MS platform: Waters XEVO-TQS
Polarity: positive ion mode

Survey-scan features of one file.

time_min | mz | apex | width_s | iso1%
11.43 | 533.965 | 9.3e6 | 25 | -
11.43 | 832.434 | 8.9e6 | 41 | -
11.48 | 831.922 | 1.1e7 | 82 | -
11.48 | 536.781 | 1.0e7 | 16 | -
11.48 | 832.050 | 1.0e7 | 54 | -
11.48 | 622.298 | 8.6e6 | 19 | -
11.53 | 389.361 | 9.5e6 | 79 | -
11.59 | 686.819 | 1.0e7 | 73 | -
11.59 | 542.606 | 1.0e7 | 183 | -
11.59 | 686.755 | 9.4e6 | 152 | -
11.59 | 542.030 | 9.3e6 | 28 | -
11.59 | 388.976 | 9.1e6 | 63 | -
11.64 | 537.229 | 1.0e7 | 22 | -
11.64 | 687.139 | 9.1e6 | 41 | -
11.64 | 430.329 | 9.1e6 | 66 | -
11.69 | 686.883 | 1.0e7 | 237 | -
11.69 | 831.666 | 9.7e6 | 60 | -
11.69 | 687.075 | 9.3e6 | 92 | -
11.74 | 577.940 | 1.0e7 | 35 | -
11.74 | 389.040 | 9.9e6 | 38 | -
11.80 | 430.073 | 1.1e7 | 44 | -
11.80 | 578.324 | 1.0e7 | 104 | -
11.80 | 687.203 | 8.4e6 | 44 | -
11.85 | 609.369 | 1.1e7 | 193 | -
11.90 | 389.425 | 1.1e7 | 221 | -
11.90 | 534.093 | 9.7e6 | 38 | -
11.95 | 571.411 | 8.4e6 | 57 | -
12.01 | 401.779 | 1.0e7 | 168 | -
12.01 | 571.475 | 9.8e6 | 28 | -
12.01 | 430.393 | 9.8e6 | 70 | -
12.01 | 325.857 | 9.2e6 | 133 | -
12.06 | 612.441 | 9.7e6 | 54 | -
12.06 | 570.963 | 8.5e6 | 19 | -
12.11 | 389.104 | 1.1e7 | 95 | -
12.11 | 430.201 | 9.7e6 | 79 | -
12.11 | 686.947 | 9.3e6 | 51 | -
12.17 | 709.798 | 8.7e6 | 22 | -
12.22 | 430.009 | 7.9e6 | 32 | -
12.27 | 751.146 | 8.9e6 | 13 | -
12.27 | 537.165 | 8.4e6 | 25 | -
